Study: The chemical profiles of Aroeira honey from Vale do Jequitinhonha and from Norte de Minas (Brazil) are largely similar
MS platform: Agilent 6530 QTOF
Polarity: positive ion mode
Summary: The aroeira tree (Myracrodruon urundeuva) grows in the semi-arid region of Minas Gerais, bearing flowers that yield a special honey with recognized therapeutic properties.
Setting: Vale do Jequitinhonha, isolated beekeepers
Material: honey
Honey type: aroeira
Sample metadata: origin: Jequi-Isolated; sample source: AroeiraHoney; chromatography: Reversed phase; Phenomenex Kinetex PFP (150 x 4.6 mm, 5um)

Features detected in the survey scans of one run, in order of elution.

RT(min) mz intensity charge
10.72 365.110 1.4e3 -
10.72 108.056 1.1e3 -
10.72 191.055 1.0e3 -
10.72 564.363 9.9e2 -
10.72 132.102 9.2e2 -
10.73 105.070 3.3e3 -
10.73 265.056 2.8e3 1
10.73 161.061 2.1e3 -
10.73 414.271 1.3e3 -
10.73 118.042 1.2e3 -
10.73 369.057 1.0e3 -
10.74 109.066 2.6e3 -
10.74 315.152 2.0e3 -
10.74 119.049 1.8e3 -
10.74 148.076 1.4e3 -
10.75 393.298 1.9e3 -
10.75 189.066 1.8e3 -
10.75 136.112 1.1e3 -
10.75 221.012 9.4e2 -
10.75 371.166 1.4e3 -
10.75 186.149 1.3e3 -
10.75 256.108 1.3e3 -
10.75 305.159 1.2e3 -
10.75 150.124 9.2e2 -
10.75 239.126 9.0e2 -
10.75 287.111 8.9e2 -
10.76 158.061 2.6e3 -
10.76 401.158 1.2e3 -
10.76 211.028 1.2e3 -
10.76 361.152 1.0e3 -
10.76 127.039 9.0e2 -
10.76 348.171 8.9e2 -
10.77 283.109 3.3e3 -
10.77 118.065 2.3e3 -
10.77 583.294 1.2e3 -
10.77 280.098 1.1e3 -
10.78 346.124 1.2e3 -
10.78 446.798 9.0e2 -
10.79 223.095 1.7e3 -
10.79 176.072 1.1e3 -
10.79 382.147 9.9e2 -
10.79 339.142 9.8e2 -
10.80 145.075 2.1e3 -
10.80 213.043 1.3e3 -
10.80 348.086 1.1e3 -
10.80 261.123 1.9e3 -
10.80 265.103 1.3e3 -
10.80 304.153 1.2e3 -
10.80 268.065 1.2e3 -
10.80 382.152 1.1e3 -
10.80 109.076 1.1e3 -
10.80 143.062 9.9e2 -
10.81 347.204 2.9e3 -
10.81 393.206 1.0e3 -
10.81 363.113 1.0e3 -
10.81 244.122 9.1e2 -
10.82 150.092 3.0e3 -
10.82 109.028 1.4e3 -
10.82 139.075 1.1e3 -
10.82 152.981 1.0e3 -
10.82 192.100 9.8e2 -
10.83 267.114 1.6e3 -
10.83 260.091 9.4e2 -
10.83 112.971 9.2e2 -
10.84 205.122 2.8e3 -
10.84 111.085 1.6e3 -
10.84 135.116 1.5e3 -
10.84 137.095 1.4e3 -
10.84 119.086 1.3e3 -
10.84 177.127 1.2e3 -
10.85 245.115 2.9e3 -
10.85 163.115 1.7e3 -
10.85 315.158 1.7e3 -
10.85 111.081 1.6e3 -
10.85 279.157 1.3e3 -
10.85 400.216 1.2e3 -
10.85 111.043 1.1e3 -
10.85 195.140 1.1e3 -
10.85 219.050 8.9e2 -
10.85 414.266 8.8e2 -
10.85 361.144 1.5e3 -
10.85 138.966 1.1e3 -
10.85 187.110 1.0e3 -
10.85 305.069 8.9e2 -
10.86 271.117 1.6e3 -
10.86 204.980 1.1e3 -
10.86 308.090 9.4e2 -
10.87 141.958 1.2e3 -
10.87 261.045 9.6e2 -
10.88 158.152 1.9e3 -
10.89 365.117 2.8e3 1
10.89 265.105 1.4e3 -
10.89 325.213 9.6e2 -
10.90 175.008 2.0e3 -
10.90 133.928 1.6e3 -
10.90 161.060 1.6e3 -
10.90 195.101 1.4e3 -
10.90 369.064 9.9e2 -
10.91 439.187 1.8e3 -
10.91 441.801 1.3e3 -
